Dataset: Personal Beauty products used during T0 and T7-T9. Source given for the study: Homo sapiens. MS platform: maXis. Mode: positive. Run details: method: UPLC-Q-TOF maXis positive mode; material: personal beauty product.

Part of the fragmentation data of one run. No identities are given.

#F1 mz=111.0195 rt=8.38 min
(88.007 34)|(89.002 52)|(96.008 85)|(97.009 56)
(98.008 43)|(99.014 44)|(100.010 100)|(101.010 50)
(101.112 38)|(109.018 68)|(109.034 14)|(111.018 44)

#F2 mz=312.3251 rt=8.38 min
(90.971 11)|(112.975 1)|(161.093 11)|(203.873 11)
(203.898 7)|(207.207 13)|(210.961 11)|(238.888 11)
(240.269 8)|(254.828 10)|(259.166 6)|(262.859 8)
(270.279 9)|(275.887 7)|(291.842 7)|(309.042 5)
(310.673 5)|(312.327 100)

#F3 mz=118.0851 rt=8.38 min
(118.083 100)

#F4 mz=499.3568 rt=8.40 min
(142.936 17)|(158.961 11)|(162.908 14)|(170.199 11)
(196.177 16)|(200.014 7)|(220.102 13)|(225.171 12)
(226.950 12)|(232.130 10)|(246.073 12)|(283.966 8)
(309.192 13)|(333.176 7)|(341.343 10)|(343.820 19)
(346.783 5)|(347.838 4)|(394.401 2)|(429.122 11)
(474.228 8)|(480.343 10)|(485.336 9)|(496.400 8)
(496.834 8)|(497.277 9)|(499.360 100)

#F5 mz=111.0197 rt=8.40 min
(87.003 89)|(88.003 100)|(97.008 63)|(97.065 35)
(98.106 24)|(98.959 45)|(99.135 22)|(101.004 32)
(106.024 76)|(108.942 44)

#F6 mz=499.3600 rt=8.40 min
(134.084 8)|(162.910 11)|(166.085 11)|(167.042 8)
(184.884 7)|(216.931 7)|(228.874 6)|(284.807 7)
(293.080 7)|(293.172 8)|(312.143 13)|(339.294 9)
(343.238 9)|(348.915 4)|(413.333 5)|(434.928 7)
(437.989 10)|(454.688 7)|(460.019 2)|(479.250 7)
(481.363 8)|(486.405 3)|(495.572 5)|(497.375 5)
(499.362 100)

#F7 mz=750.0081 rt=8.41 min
(89.062 43)|(166.086 27)|(177.110 41)|(221.139 28)
(265.160 32)|(265.256 26)|(276.154 32)|(287.798 38)
(291.822 30)|(293.182 30)|(339.158 27)|(359.277 53)
(420.926 32)|(469.374 28)|(510.680 46)|(604.595 37)
(621.086 30)|(694.589 27)|(696.015 29)|(696.776 32)
(730.959 27)|(740.017 31)|(741.522 68)|(746.167 41)
(747.550 72)|(747.656 32)|(748.022 53)|(750.009 100)

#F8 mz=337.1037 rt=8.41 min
(97.063 31)|(172.181 45)|(179.014 33)|(184.981 31)
(221.186 19)|(236.880 35)|(253.187 26)|(275.148 33)
(284.838 30)|(298.104 31)|(299.172 20)|(301.298 17)
(309.899 32)|(319.294 22)|(335.197 27)|(335.230 18)
(337.100 100)

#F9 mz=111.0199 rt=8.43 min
(87.003 55)|(88.006 47)|(97.008 82)|(100.014 64)
(101.012 47)|(104.123 53)|(106.016 100)|(107.017 55)
(109.019 60)

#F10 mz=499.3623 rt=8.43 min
(80.948 59)|(123.008 12)|(125.025 48)|(148.986 35)
(190.898 26)|(191.099 50)|(195.068 48)|(209.187 56)
(226.875 26)|(240.159 15)|(242.868 68)|(283.156 41)
(296.863 45)|(333.046 54)|(371.057 53)|(417.706 36)
(431.069 24)|(434.759 26)|(435.737 32)|(455.744 28)
(456.113 38)|(473.025 32)|(483.271 40)|(496.684 33)
(497.389 37)|(497.433 34)|(497.553 27)|(499.369 100)

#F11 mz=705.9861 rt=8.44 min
(87.046 37)|(122.067 63)|(127.036 37)|(133.088 49)
(134.086 44)|(144.111 38)|(177.112 51)|(188.107 66)
(199.124 45)|(221.133 39)|(271.022 45)|(298.193 44)
(314.236 54)|(320.804 37)|(358.268 40)|(411.299 39)
(427.753 37)|(517.450 38)|(566.368 50)|(635.387 40)
(650.388 37)|(664.400 46)|(697.467 41)|(697.972 73)
(703.501 47)|(703.537 56)|(704.004 82)|(705.984 100)

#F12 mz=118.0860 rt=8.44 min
(118.086 100)

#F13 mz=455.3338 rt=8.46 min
(118.104 17)|(123.116 20)|(182.946 16)|(196.964 18)
(200.912 38)|(203.104 10)|(226.944 12)|(244.886 17)
(284.814 15)|(314.226 2)|(314.828 10)|(381.329 14)
(395.227 15)|(396.786 20)|(407.963 15)|(413.297 6)
(413.831 9)|(414.652 7)|(440.268 16)|(450.737 14)
(452.490 8)|(455.332 100)

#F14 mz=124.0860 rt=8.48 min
(100.030 19)|(124.086 100)

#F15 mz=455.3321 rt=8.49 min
(135.927 31)|(135.988 40)|(165.177 35)|(202.179 35)
(256.271 31)|(278.173 43)|(301.878 54)|(311.136 31)
(344.351 46)|(381.329 34)|(413.253 26)|(413.503 33)
(414.045 27)|(417.389 43)|(422.404 35)|(430.726 35)
(436.377 59)|(452.486 46)|(453.333 19)|(453.468 39)
(453.756 54)|(455.336 100)

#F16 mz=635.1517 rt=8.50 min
(90.063 36)|(90.977 40)|(127.141 38)|(133.085 38)
(142.941 33)|(144.068 30)|(169.047 26)|(190.898 27)
(198.854 32)|(209.026 45)|(225.046 27)|(229.072 30)
(237.887 30)|(252.959 32)|(299.068 28)|(317.097 27)
(330.233 28)|(353.210 37)|(355.080 28)|(374.096 37)
(395.229 37)|(608.022 27)|(613.982 30)|(629.444 39)
(632.459 62)|(633.089 31)|(633.152 100)|(635.148 66)

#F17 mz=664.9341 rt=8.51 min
(89.058 35)|(133.082 21)|(134.091 17)|(162.921 26)
(175.097 26)|(185.014 18)|(186.884 19)|(219.121 18)
(266.160 18)|(281.906 19)|(284.821 18)|(324.321 22)
(330.248 19)|(333.202 20)|(344.776 23)|(396.228 28)
(421.252 19)|(469.353 18)|(518.341 23)|(521.396 21)
(528.328 20)|(564.964 22)|(626.295 21)|(655.641 19)
(661.962 65)|(662.469 48)|(662.964 29)|(664.941 100)

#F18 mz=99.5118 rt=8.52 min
(97.007 36)|(97.510 26)|(99.510 100)

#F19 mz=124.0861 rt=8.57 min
(123.090 17)|(124.042 10)|(124.087 100)|(124.546 7)

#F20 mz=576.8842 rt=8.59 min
(89.058 10)|(117.086 9)|(133.085 16)|(177.110 21)
(208.945 10)|(210.111 9)|(221.140 10)|(232.143 12)
(233.134 19)|(238.225 12)|(276.157 11)|(298.685 13)
(329.186 10)|(333.190 9)|(337.261 11)|(377.216 11)
(380.782 12)|(402.293 10)|(439.768 12)|(565.901 14)
(566.898 10)|(570.322 13)|(573.430 10)|(573.913 12)
(574.405 29)|(574.468 9)|(574.904 20)|(576.887 100)

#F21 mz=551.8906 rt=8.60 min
(85.103 27)|(89.060 29)|(102.062 29)|(109.104 26)
(133.083 44)|(175.136 29)|(177.115 26)|(287.144 25)
(297.308 27)|(312.297 27)|(314.243 29)|(336.253 36)
(339.162 29)|(347.175 31)|(355.800 32)|(378.814 27)
(385.373 30)|(402.313 28)|(415.259 29)|(417.247 29)
(424.302 26)|(444.714 28)|(465.167 43)|(532.412 26)
(536.990 29)|(540.913 38)|(543.378 35)|(543.879 100)

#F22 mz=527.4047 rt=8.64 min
(80.946 55)|(85.098 55)|(89.058 60)|(95.085 52)
(133.089 49)|(161.119 48)|(188.123 53)|(189.122 55)
(229.148 48)|(289.162 45)|(296.869 45)|(297.236 48)
(336.254 44)|(375.193 47)|(395.737 46)|(401.755 45)
(404.733 63)|(452.473 48)|(455.833 48)|(482.694 47)
(483.402 50)|(484.212 55)|(497.384 45)|(518.893 69)
(521.373 100)|(521.871 89)|(522.368 45)|(525.375 97)

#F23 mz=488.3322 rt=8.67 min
(89.063 20)|(102.068 17)|(133.085 16)|(148.083 23)
(153.059 18)|(155.181 25)|(166.090 19)|(184.892 16)
(199.124 21)|(211.115 22)|(232.131 18)|(276.148 21)
(298.214 19)|(308.180 17)|(336.777 19)|(351.196 43)
(355.815 27)|(356.156 17)|(359.266 17)|(363.271 25)
(366.784 17)|(377.816 21)|(380.282 17)|(443.721 17)
(477.340 22)|(485.341 26)|(486.349 42)|(488.328 100)

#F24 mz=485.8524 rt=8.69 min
(90.065 53)|(109.922 51)|(115.925 63)|(127.059 57)
(152.006 65)|(177.109 49)|(188.099 44)|(210.119 38)
(232.125 46)|(244.100 40)|(245.188 53)|(276.145 48)
(295.812 44)|(305.165 47)|(338.346 48)|(351.198 44)
(351.705 43)|(363.790 48)|(377.214 45)|(442.804 46)
(446.506 38)|(468.897 42)|(477.338 100)|(477.835 55)
(482.245 39)|(483.416 53)|(484.143 40)|(485.854 43)

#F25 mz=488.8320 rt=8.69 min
(84.090 39)|(141.167 32)|(195.118 31)|(250.801 32)
(252.776 31)|(269.792 26)|(276.165 44)|(303.227 40)
(338.800 37)|(343.820 24)|(351.214 48)|(352.791 43)
(361.190 33)|(361.326 27)|(384.776 27)|(385.811 27)
(398.094 33)|(407.245 38)|(415.803 30)|(426.816 31)
(444.735 33)|(445.267 29)|(446.245 41)|(477.198 28)
(485.858 31)|(486.344 39)|(486.831 25)|(488.839 100)

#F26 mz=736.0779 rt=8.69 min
(117.090 43)|(171.207 56)|(175.136 44)|(184.884 56)
(195.116 42)|(197.235 63)|(273.189 41)|(290.201 57)
(311.331 43)|(312.305 67)|(331.213 42)|(369.365 100)
(370.364 42)|(380.239 53)|(395.214 60)|(397.800 43)
(429.271 45)|(434.817 44)|(447.292 54)|(496.321 54)
(500.364 42)|(505.357 58)|(529.727 44)|(542.441 47)
(611.404 51)|(691.335 43)|(699.487 51)|(734.082 47)

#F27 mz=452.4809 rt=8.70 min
(89.062 29)|(114.092 20)|(117.091 26)|(132.986 28)
(160.171 18)|(180.921 18)|(199.910 18)|(216.929 18)
(230.939 16)|(236.880 11)|(252.065 18)|(256.261 34)
(306.845 23)|(312.326 18)|(332.822 14)|(359.149 7)
(368.191 15)|(377.279 16)|(394.686 21)|(395.223 18)
(413.267 64)|(414.271 14)|(414.328 15)|(416.772 29)
(433.342 18)|(434.239 37)|(450.273 17)|(452.481 100)

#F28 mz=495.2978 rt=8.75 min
(80.948 26)|(82.953 25)|(97.097 25)|(120.984 21)
(136.076 27)|(140.065 33)|(176.906 30)|(184.889 27)
(226.947 23)|(242.843 20)|(306.861 21)|(308.099 26)
(319.910 16)|(329.121 25)|(372.801 20)|(380.735 23)
(404.741 23)|(411.806 20)|(426.203 30)|(449.382 27)
(453.065 22)|(455.251 25)|(475.367 17)|(488.705 18)
(492.509 24)|(493.242 20)|(493.335 16)|(495.298 100)

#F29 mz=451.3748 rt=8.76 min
(82.942 98)|(115.094 91)|(125.127 48)|(165.038 90)
(223.112 59)|(228.233 69)|(256.261 69)|(282.818 57)
(313.215 97)|(338.338 95)|(338.806 100)|(367.748 41)
(391.032 48)|(399.280 91)|(400.775 86)|(419.666 24)
(433.333 31)|(435.343 50)|(449.193 34)|(451.373 81)

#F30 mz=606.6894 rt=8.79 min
(90.979 19)|(140.075 16)|(169.031 15)|(200.948 35)
(247.876 14)|(251.246 35)|(271.847 22)|(284.925 23)
(298.344 19)|(307.283 21)|(323.108 16)|(328.260 26)
(328.822 18)|(354.412 19)|(355.421 18)|(371.149 20)
(391.251 22)|(400.040 19)|(420.865 19)|(437.258 17)
(439.230 20)|(480.731 16)|(561.180 25)|(563.363 17)
(603.410 27)|(604.380 16)|(604.454 21)|(606.691 100)

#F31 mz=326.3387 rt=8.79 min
(158.961 27)|(179.808 34)|(194.868 28)|(213.882 25)
(215.888 45)|(222.875 12)|(230.900 24)|(235.886 26)
(236.073 13)|(237.765 24)|(243.885 33)|(245.874 26)
(256.892 23)|(261.908 29)|(263.891 27)|(265.986 10)
(279.912 24)|(280.909 20)|(281.905 27)|(284.296 100)
(284.821 22)|(284.871 18)|(285.304 60)|(286.807 20)
(286.844 18)|(286.905 35)|(295.679 12)|(326.343 60)

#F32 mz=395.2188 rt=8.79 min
(95.086 58)|(101.062 48)|(139.061 34)|(142.936 61)
(275.164 26)|(285.103 5)|(307.747 5)|(312.329 38)
(313.159 29)|(330.176 35)|(338.339 39)|(338.364 24)
(346.790 37)|(348.329 46)|(349.231 36)|(351.836 38)
(373.339 40)|(374.854 28)|(393.269 12)|(393.352 41)
(395.217 100)

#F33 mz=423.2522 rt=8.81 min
(142.937 35)|(184.893 44)|(190.026 27)|(191.905 34)
(216.929 35)|(218.983 41)|(220.894 26)|(254.997 7)
(302.065 7)|(304.020 35)|(310.884 20)|(313.170 24)
(331.300 30)|(349.785 29)|(365.096 28)|(377.222 21)
(401.788 21)|(405.358 43)|(405.390 24)|(405.995 34)
(423.256 100)

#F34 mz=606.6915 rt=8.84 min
(80.952 16)|(96.921 29)|(125.019 19)|(133.087 26)
(168.038 19)|(177.115 18)|(192.092 20)|(199.163 23)
(235.035 33)|(252.827 17)|(265.257 17)|(284.811 35)
(298.334 19)|(305.279 20)|(311.725 16)|(339.155 22)
(342.863 18)|(354.418 31)|(366.149 19)|(377.287 21)
(439.226 16)|(443.771 16)|(474.454 21)|(495.281 18)
(603.399 19)|(603.472 16)|(603.565 21)|(606.690 100)

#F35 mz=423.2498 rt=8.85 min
(99.115 11)|(139.093 11)|(142.937 31)|(175.136 12)
(184.889 7)|(187.012 7)|(190.897 8)|(228.225 9)
(252.868 10)|(296.092 8)|(311.841 8)|(330.989 7)
(334.972 9)|(351.314 12)|(359.224 11)|(361.855 10)
(365.164 10)|(377.314 7)|(378.794 8)|(381.080 7)
(381.306 12)|(385.115 9)|(385.201 8)|(386.103 9)
(405.385 8)|(418.141 8)|(421.322 7)|(423.247 100)

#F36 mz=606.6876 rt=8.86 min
(82.948 20)|(99.117 17)|(127.047 23)|(266.018 16)
(298.340 22)|(299.352 16)|(309.245 18)|(354.406 23)
(363.131 15)|(367.192 16)|(370.743 16)|(423.250 15)
(435.887 15)|(440.218 18)|(445.292 18)|(448.928 16)
(461.244 14)|(471.207 18)|(484.658 14)|(491.245 14)
(518.712 14)|(564.179 17)|(580.075 17)|(587.646 15)
(603.462 17)|(603.498 17)|(604.412 22)|(606.684 100)

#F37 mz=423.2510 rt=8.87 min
(101.855 4)|(132.823 6)|(142.938 42)|(160.950 5)
(191.902 6)|(213.026 5)|(256.278 4)|(274.179 8)
(279.156 5)|(285.137 8)|(338.094 6)|(355.272 8)
(356.802 4)|(358.144 5)|(361.205 6)|(361.822 6)
(379.038 4)|(384.742 5)|(385.237 6)|(395.710 7)
(399.813 4)|(408.329 6)|(409.093 4)|(409.829 4)
(421.240 3)|(421.269 6)|(421.330 6)|(423.252 100)

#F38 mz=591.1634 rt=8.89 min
(142.937 23)|(142.965 20)|(144.933 16)|(177.165 21)
(184.900 19)|(209.195 21)|(226.866 23)|(230.154 24)
(244.858 21)|(268.817 18)|(285.802 16)|(293.145 21)
(309.973 16)|(317.143 15)|(331.695 26)|(337.097 19)
(340.779 17)|(391.258 19)|(423.250 100)|(424.256 59)
(425.256 18)|(427.317 16)|(447.422 19)|(509.338 17)
(544.814 23)|(548.058 19)|(554.195 15)|(589.428 33)

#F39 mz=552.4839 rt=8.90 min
(89.062 38)|(115.966 53)|(117.959 34)|(133.089 34)
(142.944 33)|(177.115 37)|(220.997 54)|(250.909 42)
(283.187 39)|(284.181 44)|(299.355 46)|(319.122 39)
(327.213 43)|(341.351 33)|(402.760 44)|(409.362 38)
(438.768 41)|(468.230 38)|(472.857 38)|(493.089 45)
(493.950 46)|(508.746 42)|(509.356 51)|(535.452 100)
(536.466 40)|(537.982 42)|(538.019 37)|(550.626 61)

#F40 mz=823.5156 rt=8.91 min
(115.079 33)|(142.944 23)|(170.031 25)|(184.887 25)
(209.926 28)|(221.086 21)|(221.222 26)|(257.252 25)
(276.095 28)|(288.041 24)|(309.285 28)|(397.392 22)
(423.251 100)|(424.259 61)|(425.253 25)|(442.256 22)
(462.697 24)|(463.347 30)|(488.680 24)|(493.429 24)
(581.139 23)|(611.753 28)|(640.635 24)|(674.456 23)
(677.433 25)|(727.481 25)|(820.582 26)|(823.509 84)

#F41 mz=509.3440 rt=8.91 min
(77.947 23)|(133.084 23)|(152.101 21)|(197.081 22)
(217.925 21)|(239.156 27)|(244.889 24)|(268.843 22)
(283.186 24)|(288.882 19)|(318.785 21)|(341.340 25)
(346.124 19)|(364.777 32)|(373.205 18)|(381.826 21)
(415.819 26)|(426.802 33)|(442.064 24)|(465.781 21)
(469.370 23)|(489.783 29)|(491.435 100)|(492.425 54)
(493.248 22)|(493.444 32)|(506.524 32)|(509.347 78)

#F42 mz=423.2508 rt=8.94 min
(89.058 4)|(142.938 39)|(142.960 5)|(145.093 4)
(156.184 4)|(253.039 3)|(255.963 5)|(284.809 5)
(293.185 3)|(297.312 4)|(329.187 4)|(336.816 4)
(344.898 5)|(360.299 3)|(370.254 5)|(381.333 5)
(384.196 4)|(386.307 6)|(402.724 6)|(403.387 4)
(404.378 5)|(405.362 3)|(407.301 5)|(421.232 3)
(423.250 100)

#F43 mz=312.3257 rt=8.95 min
(86.104 64)|(99.113 54)|(102.108 49)|(113.128 54)
(120.982 28)|(127.154 62)|(128.152 32)|(142.903 45)
(147.061 31)|(154.929 45)|(155.176 63)|(168.035 36)
(169.197 45)|(181.034 31)|(183.207 47)|(197.221 100)
(211.236 38)|(253.285 38)|(257.115 45)|(262.853 32)
(268.257 38)|(312.322 62)

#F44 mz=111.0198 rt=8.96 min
(78.996 42)|(79.992 45)|(88.006 54)|(92.948 37)
(96.973 40)|(96.987 39)|(97.010 85)|(98.009 100)
(98.083 12)|(100.010 41)|(106.012 45)|(107.011 37)
(109.017 41)|(111.019 36)

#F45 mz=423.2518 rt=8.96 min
(101.096 8)|(142.941 22)|(143.167 3)|(152.101 7)
(162.944 8)|(172.069 10)|(172.176 8)|(200.197 5)
(214.992 5)|(250.890 5)|(255.886 8)|(273.837 4)
(314.074 8)|(353.135 6)|(358.272 4)|(361.818 6)
(371.693 8)|(377.218 8)|(378.238 3)|(382.238 8)
(390.189 3)|(404.390 10)|(408.381 4)|(412.154 3)
(419.105 3)|(421.229 7)|(421.261 5)|(423.253 100)

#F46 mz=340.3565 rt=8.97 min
(88.072 4)|(90.975 4)|(154.030 6)|(156.199 8)
(184.169 6)|(189.002 7)|(191.899 7)|(199.197 4)
(218.151 6)|(293.128 4)|(315.196 6)|(316.075 8)
(316.144 5)|(338.807 4)|(340.358 100)

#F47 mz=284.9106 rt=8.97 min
(85.103 50)|(163.076 12)|(176.938 41)|(189.114 50)
(192.867 45)|(193.876 58)|(220.876 53)|(222.887 48)
(228.892 51)|(229.898 46)|(230.863 39)|(233.897 100)
(235.894 63)|(238.870 36)|(239.150 30)|(243.886 49)
(251.905 50)|(256.886 36)|(261.893 34)|(262.898 34)
(263.886 44)|(279.905 43)|(280.908 52)|(281.903 48)
(281.996 12)|(283.149 53)

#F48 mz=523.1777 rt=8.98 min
(133.094 39)|(164.921 67)|(166.052 48)|(169.003 43)
(190.048 40)|(190.904 35)|(208.917 33)|(226.868 92)
(227.874 37)|(246.878 27)|(282.277 35)|(313.265 30)
(320.861 51)|(352.807 31)|(354.762 32)|(391.206 36)
(410.087 28)|(423.250 47)|(455.227 46)|(456.144 37)
(458.729 31)|(480.849 37)|(483.398 37)|(509.423 29)
(520.471 38)|(521.197 41)|(521.412 100)|(521.595 41)

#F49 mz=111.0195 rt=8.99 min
(79.999 30)|(86.897 32)|(88.006 70)|(88.093 19)
(89.002 42)|(91.011 24)|(92.952 37)|(97.009 38)
(98.005 42)|(99.851 16)|(100.013 100)|(101.006 36)
(106.013 79)|(109.021 40)|(109.061 45)|(111.021 44)

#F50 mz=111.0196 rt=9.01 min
(89.000 87)|(90.925 13)|(97.006 98)|(98.006 52)
(99.986 13)|(100.012 99)|(101.011 41)|(101.990 17)
(105.001 54)|(106.014 100)|(109.024 59)|(111.018 62)

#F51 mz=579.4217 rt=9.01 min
(89.060 3)|(90.973 4)|(133.082 4)|(166.085 3)
(182.054 3)|(226.950 4)|(233.936 3)|(239.968 4)
(252.871 3)|(259.099 3)|(263.282 2)|(274.947 3)
(302.172 4)|(312.326 3)|(384.745 4)|(391.332 3)
(401.270 3)|(405.137 3)|(430.269 3)|(439.234 3)
(449.244 3)|(483.184 3)|(501.187 3)|(537.387 3)
(554.162 3)|(576.204 3)|(577.369 3)|(579.421 100)
